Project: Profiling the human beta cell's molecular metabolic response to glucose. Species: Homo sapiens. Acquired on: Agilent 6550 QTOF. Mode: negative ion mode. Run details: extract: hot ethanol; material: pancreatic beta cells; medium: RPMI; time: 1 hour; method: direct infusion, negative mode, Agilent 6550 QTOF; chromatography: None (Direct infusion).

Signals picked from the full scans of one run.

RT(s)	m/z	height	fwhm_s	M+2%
6	309.040	4.3e3	3	-
8	612.344	1.1e6	12	12
8	497.172	7.2e5	8	11
8	279.079	5.9e5	11	4
8	722.512	4.3e5	9	17
8	885.549	3.5e5	8	-
8	750.542	3.4e5	9	23
8	796.566	2.9e5	4	-
8	824.597	2.3e5	4	-
8	798.581	2.2e5	4	-
8	766.537	2.1e5	9	-
8	748.527	2.0e5	9	-
8	742.538	2.0e5	9	-
8	861.548	1.6e5	7	-
8	776.559	1.6e5	9	-
8	475.189	1.4e5	9	-
8	572.480	1.4e5	6	34
8	822.578	1.4e5	10	-
8	682.589	1.4e5	6	-
8	744.552	1.3e5	9	16
8	804.588	1.2e5	10	-
8	778.574	1.2e5	9	22
8	417.154	1.1e5	11	-
8	539.159	9.6e4	9	-
8	242.079	9.2e4	11	-
8	306.076	9.1e4	9	-
8	848.596	9.0e4	4	-
8	772.567	9.0e4	4	-
8	414.256	8.5e4	12	-
8	78.959	7.6e4	9	-
8	788.542	7.3e4	8	36
8	884.711	6.8e4	4	-
8	746.511	6.8e4	9	-
8	80.981	6.8e4	4	-
8	700.527	6.8e4	9	-
8	684.598	6.7e4	6	27
8	770.561	6.7e4	9	-
8	774.601	6.4e4	5	-
8	581.147	6.1e4	8	-
8	146.046	6.1e4	11	-
8	786.526	6.1e4	9	-
8	857.517	5.5e4	8	-
8	741.571	5.5e4	4	-
8	680.573	5.5e4	6	-
8	800.566	5.5e4	9	109
8	859.532	5.4e4	8	-
8	646.613	5.2e4	4	-
8	838.553	5.0e4	9	-
8	883.533	5.0e4	8	-
8	168.028	4.9e4	9	-
8	764.515	4.7e4	9	-
8	740.522	4.6e4	9	-
8	774.542	4.5e4	7	-
8	736.527	4.2e4	8	-
8	810.526	4.0e4	9	-
8	698.511	4.0e4	8	-
8	835.530	3.9e4	8	-
8	328.058	3.9e4	9	-
8	656.571	3.7e4	6	-
8	866.584	3.7e4	10	-
8	726.542	3.6e4	9	-
8	840.568	3.6e4	10	-
8	716.521	3.6e4	9	-
8	738.512	3.4e4	9	-
8	654.558	3.4e4	6	-
8	180.934	3.3e4	3	-
8	994.652	3.3e4	6	-
8	1022.682	3.1e4	6	-
8	996.665	3.0e4	6	-
8	757.251	3.0e4	6	-
8	714.507	3.0e4	8	-
8	540.052	3.0e4	4	-
8	721.565	3.0e4	9	-
8	882.696	2.9e4	3	-
8	214.048	2.7e4	11	-
8	812.539	2.7e4	9	-
8	331.094	2.7e4	9	-
8	776.610	2.7e4	6	-
8	830.595	2.6e4	9	-
8	222.923	2.5e4	7	-
8	784.563	2.4e4	10	-
8	172.036	2.4e4	9	-
8	829.592	2.2e4	9	-
8	728.556	2.2e4	8	-
8	718.537	2.1e4	9	-
8	814.553	1.9e4	10	-
8	720.496	1.9e4	9	-
8	133.014	1.8e4	9	-
8	849.659	1.7e4	8	-
8	687.542	1.7e4	9	-
8	561.141	1.7e4	4	-
9	238.096	1.4e6	13	-
9	237.168	1.3e6	10	4
9	239.090	1.1e6	12	2
9	374.340	9.0e5	10	-
9	259.073	7.3e5	11	5
9	374.316	6.9e5	9	-
9	376.251	6.4e5	10	-
9	749.497	5.7e5	7	12
9	237.183	5.6e5	10	-
9	374.359	3.5e5	9	-
9	237.201	3.0e5	9	-
9	237.229	2.5e5	9	-
9	237.247	2.3e5	9	-
9	321.067	2.1e5	12	-
9	237.071	2.0e5	9	-
9	820.563	1.7e5	9	-
9	301.061	1.6e5	9	-
9	257.057	1.5e5	10	-
9	363.055	1.4e5	9	-
9	405.043	1.1e5	9	-
9	128.035	8.1e4	11	-
9	901.362	7.5e4	10	28
9	564.343	6.4e4	9	-
9	385.037	6.1e4	8	-
9	174.041	6.0e4	9	-
9	513.144	6.0e4	8	-
9	846.577	5.7e4	9	-
9	658.515	5.4e4	7	-
9	145.062	4.8e4	10	-
9	275.047	4.7e4	9	-
9	235.075	4.5e4	10	-
9	343.049	4.3e4	9	-
9	623.135	3.9e4	8	-
9	597.118	3.8e4	8	-
9	833.517	3.7e4	8	-
9	834.521	3.5e4	8	-
9	218.103	3.0e4	9	-
9	639.107	2.8e4	8	-
9	207.081	2.4e4	9	-
9	570.464	2.4e4	6	-
9	927.536	2.3e4	9	-
9	665.123	2.3e4	7	-
9	429.373	2.1e4	9	-
9	235.449	2.1e4	5	-
9	904.539	2.1e4	8	-
9	167.042	2.1e4	9	-
9	808.515	2.0e4	9	-
9	723.083	2.0e4	6	-
9	600.510	1.8e4	6	-
9	628.542	1.8e4	6	-
9	210.016	1.7e4	9	-
9	880.539	1.7e4	9	-
9	634.324	1.7e4	9	-
9	153.868	1.7e4	6	-
9	480.308	1.6e4	10	-
9	85.029	1.6e4	12	-
9	599.115	1.5e4	6	-
9	882.552	1.5e4	9	-
9	878.522	1.5e4	7	-
9	219.081	1.5e4	9	-
9	329.190	1.4e4	14	-
9	303.232	1.4e4	11	-
9	337.038	1.3e5	9	32
9	438.214	8.4e4	9	-
9	447.031	6.3e4	8	-
9	555.130	6.0e4	8	37
9	844.562	4.6e4	8	-
9	737.533	3.6e4	7	-
9	489.019	3.4e4	8	-
9	191.019	3.2e4	8	-
9	842.549	1.9e4	8	-
9	656.303	1.9e4	9	-
9	193.065	1.9e4	10	-
9	88.040	1.8e4	9	-
9	902.524	1.7e4	7	-
9	180.066	1.6e4	10	-
9	226.966	1.6e4	7	-
9	253.144	1.5e4	10	-
9	815.211	1.5e4	5	-
9	697.066	1.4e4	4	-
10	412.220	1.3e6	9	5
10	411.225	1.1e6	9	-
10	283.265	9.8e5	10	3
10	396.226	3.5e5	9	-
10	410.323	2.6e5	7	-
10	435.957	1.8e5	8	-
10	390.239	1.1e5	9	-
10	249.080	1.0e5	8	-
10	794.546	9.9e4	7	-
10	379.027	9.3e4	9	-
10	421.015	8.6e4	8	-
10	89.024	7.0e4	9	-
10	818.545	6.2e4	8	-
10	197.808	5.5e4	5	-
10	504.991	4.7e4	7	-
10	195.811	4.6e4	5	-
10	478.974	3.7e4	7	-
10	613.089	3.6e4	6	-
10	427.025	3.6e4	8	-
10	265.147	3.5e4	9	-
10	520.962	3.5e4	7	-
10	546.979	3.4e4	6	-
10	442.997	2.9e4	6	-
10	438.982	2.9e4	7	-
10	359.020	2.9e4	8	-
10	199.805	2.9e4	6	-
10	531.007	2.8e4	6	-
10	113.024	2.7e4	12	-
10	160.842	2.5e4	6	-
